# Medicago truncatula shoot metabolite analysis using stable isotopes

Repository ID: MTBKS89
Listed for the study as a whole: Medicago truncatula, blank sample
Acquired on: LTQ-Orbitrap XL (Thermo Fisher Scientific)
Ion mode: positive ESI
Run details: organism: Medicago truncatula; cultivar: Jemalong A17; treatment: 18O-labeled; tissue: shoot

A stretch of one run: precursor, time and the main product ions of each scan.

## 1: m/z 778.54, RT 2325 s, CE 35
501.56=100%
518.38=90%
761.41=89%
500.27=78%
681.52=68%
733.44=55%
519.42=52%
455.35=50%
596.52=37%
320.43=36%
747.42=35%
721.49=32%
736.12=30%
723.30=30%
589.36=29%
649.39=29%
497.60=27%
478.31=24%

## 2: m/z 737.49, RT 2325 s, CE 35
595.52=100%
596.45=15%

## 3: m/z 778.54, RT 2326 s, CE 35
500.45=100%
758.36=57%
759.44=53%
501.43=33%
635.68=30%
517.64=27%
518.39=22%
519.44=21%
740.46=18%
369.36=17%
616.39=17%
756.96=16%
636.45=15%
486.39=14%
733.27=14%
689.41=13%
454.55=13%
760.54=12%

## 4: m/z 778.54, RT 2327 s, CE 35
501.32=100%
500.36=80%
761.48=66%
519.46=54%
639.82=44%
467.48=37%
713.14=35%
497.59=34%
455.34=31%
735.23=31%
721.60=30%
596.51=27%
617.56=27%
727.20=26%
632.84=25%
736.20=24%
471.35=24%
518.38=24%

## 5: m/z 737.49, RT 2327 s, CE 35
595.48=100%
596.46=13%

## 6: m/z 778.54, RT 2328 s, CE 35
500.52=100%
759.49=63%
518.42=58%
736.79=47%
398.39=43%
760.45=37%
504.43=33%
505.32=33%
454.29=32%
754.85=31%
634.14=31%
731.11=31%
735.04=30%
703.47=28%
680.63=28%
649.78=28%
721.54=27%
497.44=19%

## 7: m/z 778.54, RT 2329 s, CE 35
519.52=100%
501.34=61%
518.46=51%
735.82=36%
523.37=35%
596.48=34%
761.39=33%
733.50=29%
629.01=26%
443.38=24%
549.35=23%
681.52=22%
313.42=22%
650.71=20%
721.47=20%
500.47=19%
499.36=18%
759.72=18%

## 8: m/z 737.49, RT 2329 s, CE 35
595.48=100%
596.47=13%

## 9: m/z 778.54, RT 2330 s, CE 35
759.45=100%
500.33=99%
518.31=96%
617.34=78%
760.53=66%
761.42=64%
735.39=51%
746.56=51%
501.37=45%
635.62=42%
519.49=40%
614.37=38%
758.43=37%
615.44=34%
736.50=34%
650.19=33%
715.65=32%
733.45=31%

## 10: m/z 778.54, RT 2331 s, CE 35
500.36=100%
733.30=65%
761.53=57%
518.48=43%
736.49=36%
501.38=35%
735.68=22%
397.47=20%
540.44=19%
519.64=17%
490.18=14%
701.72=14%
623.42=13%
719.07=13%
745.28=12%
648.83=12%
730.88=11%
575.48=11%

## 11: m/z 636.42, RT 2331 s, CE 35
618.37=100%
495.47=14%

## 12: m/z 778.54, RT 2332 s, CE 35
500.49=100%
518.46=49%
637.44=46%
759.48=37%
478.61=31%
758.53=30%
736.21=24%
730.72=20%
501.41=20%
760.83=18%
559.45=18%
638.29=17%
503.39=17%
744.79=16%
511.66=16%
493.39=14%
604.83=14%
614.65=14%

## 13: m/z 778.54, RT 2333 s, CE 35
501.40=100%
518.30=76%
500.42=63%
519.55=42%
681.54=37%
455.31=36%
735.46=22%
736.28=21%
770.16=17%
521.96=17%
719.21=17%
595.71=16%
616.86=15%
661.14=13%
663.41=12%
761.32=12%
311.36=12%
747.24=12%

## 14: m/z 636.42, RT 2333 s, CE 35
618.48=100%
495.42=14%

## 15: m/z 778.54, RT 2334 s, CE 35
500.33=100%
758.38=57%
518.30=35%
759.33=34%
455.52=32%
761.26=31%
746.44=31%
519.37=29%
501.38=25%
638.33=22%
696.16=22%
635.43=22%
313.25=20%
606.59=20%
471.42=19%
629.38=17%
698.20=16%
616.67=16%

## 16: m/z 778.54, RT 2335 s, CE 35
501.55=100%
500.55=87%
733.56=66%
721.41=37%
519.44=20%
741.34=16%
681.48=15%
617.68=15%
735.65=14%
456.18=14%
502.72=14%
293.39=13%
649.94=12%
518.22=12%
596.78=12%
723.63=12%
559.44=11%
639.92=11%

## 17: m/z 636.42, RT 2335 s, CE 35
618.38=100%
495.42=15%

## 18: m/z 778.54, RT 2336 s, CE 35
500.17=100%
518.25=88%
767.77=26%
498.44=26%
621.26=26%
649.51=24%
501.47=24%
638.97=23%
758.47=22%
615.41=20%
350.77=20%
734.65=20%
762.51=19%
635.33=19%
759.40=19%
650.38=18%
411.14=17%
633.62=17%

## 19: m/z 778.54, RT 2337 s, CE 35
735.55=100%
519.52=96%
500.42=89%
518.33=50%
455.41=42%
681.43=36%
470.38=29%
369.47=24%
501.38=22%
649.09=20%
682.21=19%
647.18=19%
596.03=18%
759.41=17%
721.48=17%
701.69=16%
561.56=16%
723.31=16%

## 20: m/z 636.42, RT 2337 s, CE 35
618.44=100%
495.46=15%

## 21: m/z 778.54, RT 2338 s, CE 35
500.42=100%
518.33=51%
758.45=30%
759.41=26%
501.51=20%
733.53=17%
760.50=14%
735.42=13%
453.26=13%
502.50=11%
734.49=11%
742.76=11%
701.40=11%
424.79=10%
595.62=10%
258.95=10%
732.34=9%
661.50=9%

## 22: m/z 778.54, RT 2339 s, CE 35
500.53=100%
518.39=47%
519.45=44%
617.34=40%
501.52=39%
681.62=29%
735.58=22%
701.36=22%
523.34=19%
601.38=18%
736.56=17%
778.64=17%
677.53=16%
719.36=16%
733.66=14%
761.42=14%
756.82=14%
605.74=13%

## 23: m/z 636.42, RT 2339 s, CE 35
618.39=100%
495.43=14%

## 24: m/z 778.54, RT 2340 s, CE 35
500.44=100%
518.46=89%
760.07=63%
735.49=39%
733.56=30%
758.48=30%
498.27=27%
734.76=26%
636.14=24%
620.37=23%
519.40=21%
467.37=19%
587.92=18%
577.32=18%
501.53=18%
700.39=17%
759.46=17%
754.37=16%

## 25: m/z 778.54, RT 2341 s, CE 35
501.42=100%
518.49=79%
500.48=62%
701.78=46%
735.41=32%
733.61=30%
745.34=29%
596.42=27%
523.31=26%
502.52=24%
723.62=20%
519.39=18%
535.34=16%
721.45=16%
761.54=15%
503.60=15%
455.64=14%
637.96=14%

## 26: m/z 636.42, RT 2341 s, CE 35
618.40=100%
495.50=14%

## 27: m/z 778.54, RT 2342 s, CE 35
500.39=100%
734.99=32%
518.36=31%
759.86=29%
733.36=27%
501.41=24%
478.53=21%
519.43=21%
635.06=18%
497.83=17%
759.02=16%
755.24=16%
479.37=15%
470.91=15%
660.59=14%
757.86=14%
740.57=13%
751.89=13%

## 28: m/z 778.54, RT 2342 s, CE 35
500.29=100%
519.53=68%
518.33=45%
591.25=34%
689.45=28%
496.42=26%
455.39=25%
501.45=16%
747.47=16%
648.80=16%
306.96=14%
551.36=13%
683.35=13%
650.49=13%
427.36=12%
761.53=11%
271.26=11%
589.39=10%

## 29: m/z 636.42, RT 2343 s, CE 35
618.37=100%
495.42=15%

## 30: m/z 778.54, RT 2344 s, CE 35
500.58=100%
518.51=96%
650.09=84%
637.45=57%
761.53=54%
759.57=48%
736.29=39%
760.35=36%
681.58=26%
498.58=25%
742.32=25%
757.98=25%
633.55=24%
733.42=24%
649.34=23%
732.29=21%
735.35=19%
635.53=19%
